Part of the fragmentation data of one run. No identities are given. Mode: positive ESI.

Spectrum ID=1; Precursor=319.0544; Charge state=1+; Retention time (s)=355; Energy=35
61.9567=3,
95.0859=6,
109.1013=4,
112.0735=9,
129.1204=3,
144.9931=30,
148.1650=4,
226.8912=3,
234.0771=100,
314.1085=4
END

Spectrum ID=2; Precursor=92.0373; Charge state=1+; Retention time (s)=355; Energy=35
52.0190=100,
65.0266=21,
66.0218=9,
75.0343=7,
75.9925=6,
81.9981=6,
92.0373=21
END

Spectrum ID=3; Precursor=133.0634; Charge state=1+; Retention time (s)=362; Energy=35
50.0414=84,
53.9599=100,
54.0226=91,
88.0222=98,
100.0378=96,
102.0922=91,
109.9490=93
END

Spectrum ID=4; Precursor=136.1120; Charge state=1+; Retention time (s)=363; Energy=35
121.0888=2,
136.1121=100
END

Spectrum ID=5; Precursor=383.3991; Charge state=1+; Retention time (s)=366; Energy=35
70.9744=14,
87.0449=16,
128.9537=34,
145.0854=14,
165.1393=14,
177.8181=15,
193.1335=100,
213.1968=13,
214.0921=13,
215.9599=68,
215.9727=33,
313.1745=34,
364.8680=17,
365.2084=20
END

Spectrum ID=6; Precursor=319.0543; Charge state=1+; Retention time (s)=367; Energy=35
58.0416=4,
67.0552=4,
76.0082=4,
112.0735=8,
128.9536=5,
144.9931=34,
150.0119=4,
203.9949=6,
204.0063=4,
234.0769=100,
301.9796=6,
314.1083=5
END

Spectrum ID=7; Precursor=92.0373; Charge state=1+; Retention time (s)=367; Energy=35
52.0190=100,
65.0267=20,
67.3271=6,
73.2379=6,
74.4630=7,
90.1823=6,
92.0375=15
END

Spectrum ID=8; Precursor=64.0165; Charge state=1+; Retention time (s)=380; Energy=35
57.8587=34,
64.0190=100
END

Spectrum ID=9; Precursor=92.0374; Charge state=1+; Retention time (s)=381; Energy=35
52.0190=100,
65.0268=22,
79.2730=7,
92.0374=15
END

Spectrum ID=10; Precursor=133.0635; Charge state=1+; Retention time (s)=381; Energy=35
67.0007=85,
67.0392=73,
67.0718=92,
69.8967=77,
88.0222=79,
88.0608=73,
105.0701=100,
109.9489=80
END

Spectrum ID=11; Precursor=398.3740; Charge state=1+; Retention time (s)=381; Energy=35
69.0706=53,
76.1062=36,
82.8850=29,
104.0530=27,
111.9325=30,
116.1227=32,
128.9538=35,
322.0816=32,
338.3418=100
END

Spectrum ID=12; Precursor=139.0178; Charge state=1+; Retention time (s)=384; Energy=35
52.9355=33,
56.9655=100,
73.1071=31,
83.1097=34,
89.1058=38,
95.0689=48,
96.0448=39,
97.0481=40,
111.0555=81,
111.0919=36,
117.9137=31,
121.0397=54,
121.1314=30,
125.0428=47
END

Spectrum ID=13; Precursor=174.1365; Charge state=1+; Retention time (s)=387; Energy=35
65.8964=1,
66.8938=1,
75.9054=1,
86.0603=2,
113.0875=1,
127.1248=16,
128.1311=100,
131.9265=1,
132.8498=1,
137.0870=1,
157.1097=2,
174.1365=7
END

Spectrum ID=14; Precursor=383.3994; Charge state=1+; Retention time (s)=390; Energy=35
61.8861=12,
77.9255=14,
128.9537=15,
148.9009=16,
165.1389=21,
183.9951=15,
185.8120=15,
193.1338=100,
216.7678=14,
313.1761=38,
314.8953=14
END

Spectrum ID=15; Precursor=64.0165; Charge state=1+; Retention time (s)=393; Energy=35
57.1609=41,
58.7292=48,
64.0189=100
END

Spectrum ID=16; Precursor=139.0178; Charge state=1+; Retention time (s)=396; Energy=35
56.9656=100,
65.0944=26,
121.0398=90,
121.9425=47
END

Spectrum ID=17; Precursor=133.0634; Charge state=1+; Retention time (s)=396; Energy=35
70.0391=90,
109.9493=100
END

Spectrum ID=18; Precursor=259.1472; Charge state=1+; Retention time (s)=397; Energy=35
54.0361=30,
57.0706=33,
79.0775=28,
114.0916=60,
130.0864=40,
133.1011=40,
140.9593=100,
171.1166=36,
175.1117=37,
189.1277=40,
212.9765=52,
217.1584=97,
219.1627=100,
231.1745=66
END

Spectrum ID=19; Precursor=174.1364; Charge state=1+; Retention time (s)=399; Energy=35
109.0921=2,
127.1248=18,
128.1311=100,
129.1022=1,
137.0870=2,
138.0932=1,
174.1365=11
END

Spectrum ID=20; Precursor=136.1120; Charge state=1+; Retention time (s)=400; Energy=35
121.0889=2,
136.1122=100
END

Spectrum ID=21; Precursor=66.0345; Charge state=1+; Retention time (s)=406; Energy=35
56.8945=2,
59.2336=2,
59.4011=2,
66.0345=100
END

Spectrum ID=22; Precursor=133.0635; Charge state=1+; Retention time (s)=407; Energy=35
109.9492=100,
110.9228=76,
112.1461=75
END

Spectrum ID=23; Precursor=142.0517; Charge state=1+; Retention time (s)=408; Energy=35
79.1068=72,
118.9677=100
END

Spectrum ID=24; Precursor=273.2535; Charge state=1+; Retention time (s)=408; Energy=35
62.9825=44,
105.8956=27,
123.8925=31,
128.9535=100,
158.8559=39,
186.9443=37,
188.0276=39,
218.1360=64,
218.1483=61,
230.0307=36
END

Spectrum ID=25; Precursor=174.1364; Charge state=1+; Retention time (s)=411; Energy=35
50.0042=1,
64.0754=1,
113.0871=1,
127.1249=14,
128.1311=100,
137.0869=2,
156.1024=1,
157.1097=1,
174.1366=9
END

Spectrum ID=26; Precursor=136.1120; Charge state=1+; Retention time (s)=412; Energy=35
121.0889=2,
136.1120=100
END

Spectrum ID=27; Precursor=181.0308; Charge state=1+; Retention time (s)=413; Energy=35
51.9684=4,
62.9825=20,
75.0180=4,
121.1014=6,
134.9989=67,
140.9910=6,
153.0094=100,
158.0152=31,
163.0612=32,
168.8064=5,
176.0252=48,
181.0315=7
END

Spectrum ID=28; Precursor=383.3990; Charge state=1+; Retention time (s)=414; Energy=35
94.1323=16,
127.0118=15,
128.9535=23,
145.0855=16,
193.1333=100,
196.1700=26,
313.1761=28
END

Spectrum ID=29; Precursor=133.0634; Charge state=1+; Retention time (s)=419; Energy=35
50.0389=49,
65.9297=47,
70.9383=44,
72.0815=67,
79.0212=45,
80.0143=61,
91.0546=57,
100.1095=47,
105.0704=100,
109.9492=79,
112.9774=50
END

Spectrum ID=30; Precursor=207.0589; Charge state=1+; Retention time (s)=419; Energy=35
57.0529=10,
82.9825=10,
117.1321=12,
120.9727=14,
121.0870=11,
121.9734=15,
134.9875=11,
143.0303=17,
173.9317=12,
184.0432=100,
187.0529=11,
194.8370=11,
207.0591=18
END

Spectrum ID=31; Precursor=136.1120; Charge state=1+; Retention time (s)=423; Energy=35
121.0888=2,
136.1121=100
END

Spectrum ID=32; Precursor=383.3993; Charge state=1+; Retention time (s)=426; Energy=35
52.0325=13,
69.9158=15,
93.0173=13,
123.8291=13,
128.9540=19,
162.8513=13,
170.9670=13,
171.1750=15,
193.1339=100,
203.0370=11,
226.8964=15,
227.0546=13,
257.7834=13,
313.1753=34,
327.0760=14,
327.6637=14
END

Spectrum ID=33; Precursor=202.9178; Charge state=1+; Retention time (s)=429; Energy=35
72.0456=4,
118.8585=4,
128.9537=100,
140.9674=5,
144.9274=51,
150.1540=4,
161.0961=38,
199.9974=4,
202.9190=15
END

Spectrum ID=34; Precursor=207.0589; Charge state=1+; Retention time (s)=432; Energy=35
117.9501=8,
121.9734=13,
143.0300=11,
184.0430=100,
191.9759=8,
191.9859=8,
198.9712=10,
207.0592=20
END

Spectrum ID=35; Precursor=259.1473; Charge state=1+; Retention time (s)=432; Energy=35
51.9265=25,
82.9776=24,
134.8920=23,
152.0917=20,
161.1323=30,
189.0907=32,
212.9764=92,
213.1642=28,
217.1586=100,
218.7717=44,
218.7841=69,
219.0941=24,
226.7378=24,
230.9863=22,
231.1747=53,
235.9923=68,
241.1585=27,
254.9439=23
END

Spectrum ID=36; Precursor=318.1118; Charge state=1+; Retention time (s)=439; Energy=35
50.9925=8,
62.0849=7,
128.9537=33,
129.0785=8,
135.1067=7,
161.1113=7,
226.1073=11,
230.0333=15,
248.0437=42,
254.0328=22,
270.0641=23,
270.2796=15,
272.0432=17,
272.0802=20,
272.1494=7,
288.0742=18,
290.0903=69,
294.9246=14,
295.0958=65,
300.1441=22,
313.1062=100,
318.1114=18
END

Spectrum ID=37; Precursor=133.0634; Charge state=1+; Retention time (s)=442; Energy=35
58.0766=54,
71.9187=44,
72.0814=69,
105.0701=53,
109.9490=100
END

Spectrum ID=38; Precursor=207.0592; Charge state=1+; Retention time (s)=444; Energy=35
81.0210=10,
117.9687=9,
119.9384=11,
120.9723=13,
121.9730=16,
128.9536=10,
135.1165=10,
143.0303=11,
184.0431=100,
198.9708=13,
207.0587=20
END

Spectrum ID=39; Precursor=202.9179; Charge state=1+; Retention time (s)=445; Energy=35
60.0480=4,
63.0548=4,
128.9535=100,
144.9274=47,
161.0961=28,
175.1117=6,
202.9191=11
END

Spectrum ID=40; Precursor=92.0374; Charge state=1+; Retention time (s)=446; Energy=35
52.0190=100,
59.0631=7,
65.0267=8,
66.0219=13,
66.8921=10,
71.0719=7,
92.0375=11
END

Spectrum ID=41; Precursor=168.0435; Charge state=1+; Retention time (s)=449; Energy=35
64.0462=6,
64.0642=7,
64.0665=7,
69.9102=7,
95.0609=14,
96.0331=7,
102.0223=69,
120.0326=58,
121.9937=25,
122.0120=23,
123.0113=23,
127.0728=54,
140.0042=42,
140.0225=16,
145.0097=58,
145.0278=100,
151.0751=10,
163.0201=82,
163.0384=30,
168.0435=22
END

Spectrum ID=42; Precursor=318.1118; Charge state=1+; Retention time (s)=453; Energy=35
128.9535=14,
139.0645=6,
219.0174=7,
219.7710=20,
230.0333=14,
248.0438=45,
254.0336=24,
268.0491=9,
270.0644=14,
270.2796=8,
272.0436=10,
272.0801=16,
272.1505=8,
286.0607=7,
288.0753=18,
290.0907=74,
293.0802=7,
294.9248=14,
295.0959=77,
300.1439=10,
313.1064=100,
318.1124=20
END

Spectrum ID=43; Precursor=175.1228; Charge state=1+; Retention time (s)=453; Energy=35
105.0704=3,
119.0858=3,
146.0839=4,
153.8216=2,
160.1000=4,
175.1229=100
END

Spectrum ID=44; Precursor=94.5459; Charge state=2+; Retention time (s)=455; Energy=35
50.5167=2,
53.9982=2,
54.0346=2,
62.0246=4,
67.0549=1,
68.0502=3,
69.4618=1,
71.0298=100,
71.5300=23,
72.0285=23,
72.5229=1,
73.5323=2,
80.0350=27,
80.5355=5,
81.0338=5,
82.5377=26,
83.0379=7,
83.5364=6,
91.5429=6,
100.0248=4,
118.0351=3,
118.1560=1
END

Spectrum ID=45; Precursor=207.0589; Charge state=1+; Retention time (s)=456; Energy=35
53.0276=6,
61.9840=9,
70.9096=8,
72.0574=7,
79.8739=8,
120.9725=13,
121.9735=10,
143.0302=20,
151.1485=7,
180.9603=11,
184.0431=100,
198.9708=11,
207.0592=15
END

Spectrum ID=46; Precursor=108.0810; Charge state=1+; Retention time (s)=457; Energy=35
55.9182=1,
68.9029=1,
70.9873=1,
77.8757=1,
87.8614=1,
104.9762=1,
108.0811=100
END

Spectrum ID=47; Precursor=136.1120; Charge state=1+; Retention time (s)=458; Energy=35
121.0887=2,
136.1121=100
END

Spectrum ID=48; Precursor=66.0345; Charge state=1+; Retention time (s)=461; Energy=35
58.8932=2,
64.1148=2,
66.0346=100
END

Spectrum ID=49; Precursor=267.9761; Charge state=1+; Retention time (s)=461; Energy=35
63.9283=49,
118.8502=62,
134.0090=57,
136.0617=100,
139.1228=66,
141.9120=57,
156.1500=69,
193.0231=69,
218.9820=70,
222.0504=75
END

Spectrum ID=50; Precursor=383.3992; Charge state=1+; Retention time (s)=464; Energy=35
59.9021=21,
61.9950=21,
79.0743=23,
128.9538=31,
165.1390=25,
193.1339=100,
218.8280=74,
305.8273=26,
313.1763=32
END

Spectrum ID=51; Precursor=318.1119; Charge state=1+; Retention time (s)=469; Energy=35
74.0896=4,
75.0297=3,
99.0902=4,
128.9536=10,
219.0175=10,
226.8729=4,
230.0332=11,
248.0435=42,
253.7385=5,
254.0332=21,
268.0494=6,
270.0649=15,
272.0447=8,
272.0797=19,
288.0748=12,
290.0906=67,
294.9249=15,
295.0634=6,
295.0958=57,
300.1443=9,
313.1064=100,
318.1119=16
END

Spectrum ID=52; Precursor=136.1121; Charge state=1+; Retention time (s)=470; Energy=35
121.0889=2,
136.1122=100
END

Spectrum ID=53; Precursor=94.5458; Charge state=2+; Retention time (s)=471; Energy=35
53.9982=1,
54.0345=1,
62.0245=3,
63.0233=1,
67.0550=2,
68.0501=2,
71.0298=100,
71.5300=21,
72.0286=25,
73.5325=1,
77.9926=1,
78.9368=1,
80.0350=24,
80.5353=5,
81.0337=5,
82.5377=22,
83.0378=5,
83.5365=5,
91.5428=3,
100.0247=3,
118.0350=2,
181.0376=1
END

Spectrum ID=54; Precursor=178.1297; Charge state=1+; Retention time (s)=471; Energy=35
58.0659=40,
59.0563=14,
86.0302=13,
88.0221=100,
91.0547=49,
101.0224=13,
111.8457=15,
119.0496=81,
149.1201=38,
150.0268=44,
163.1356=19
END

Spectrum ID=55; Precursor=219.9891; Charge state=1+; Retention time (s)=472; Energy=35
51.0467=1,
105.0701=2,
132.9345=1,
133.1014=5,
146.0724=2,
158.1886=1,
161.0961=100,
164.1070=3,
175.1120=2,
178.9631=7,
196.9734=17,
203.1068=8,
219.9893=3
END

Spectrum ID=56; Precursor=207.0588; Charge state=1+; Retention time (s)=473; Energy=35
72.0402=13,
76.0509=12,
121.9730=20,
143.0302=50,
180.9606=24,
184.0430=100,
198.9709=42,
207.0593=23
END

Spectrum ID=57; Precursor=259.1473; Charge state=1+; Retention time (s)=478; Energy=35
52.9156=12,
75.0548=15,
83.0310=14,
119.0040=13,
189.0908=17,
189.1638=24,
212.9759=100,
217.1586=47,
218.0457=60,
231.1747=27,
235.0443=14,
235.9923=95,
248.0658=15
END

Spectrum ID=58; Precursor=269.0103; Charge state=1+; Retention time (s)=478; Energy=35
62.0251=17,
79.0488=18,
127.0336=16,
128.9536=100,
137.0460=21,
144.9275=53,
153.0095=23,
167.1400=19,
176.0254=58,
220.0285=19
END

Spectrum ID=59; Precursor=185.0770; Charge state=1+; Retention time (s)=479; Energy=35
121.1019=32,
138.9940=39,
144.9273=37,
157.0047=100,
162.0102=40,
162.0613=42,
167.0819=49,
180.0722=57,
185.0774=87
END

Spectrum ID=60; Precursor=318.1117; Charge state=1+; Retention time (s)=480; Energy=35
128.0561=5,
128.9535=9,
147.9708=4,
176.0842=4,
219.0177=9,
221.9716=7,
230.0334=11,
245.1569=4,
248.0436=47,
254.0329=25,
268.0492=10,
270.0640=21,
272.0438=11,
272.0807=13,
288.0755=17,
290.0905=61,
293.0798=6,
294.9254=12,
295.0958=67,
300.1440=6,
313.1065=100,
318.1122=19
END

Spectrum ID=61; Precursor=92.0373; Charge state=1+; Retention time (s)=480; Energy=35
52.0190=100,
53.0475=6,
65.0267=21,
92.0374=8
END

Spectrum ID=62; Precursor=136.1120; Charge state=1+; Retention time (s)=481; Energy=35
121.0888=2,
136.1121=100
END

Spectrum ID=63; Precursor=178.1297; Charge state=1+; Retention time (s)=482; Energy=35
58.0658=42,
72.0498=17,
76.0425=16,
88.0221=100,
90.9819=16,
91.0549=20,
119.0494=86,
135.1048=22,
149.1200=56,
150.0266=48,
163.1355=24,
176.1037=17
END

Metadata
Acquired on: Q Exactive
Sample: run type: blank; method: HILIC positive mode DDA
Study: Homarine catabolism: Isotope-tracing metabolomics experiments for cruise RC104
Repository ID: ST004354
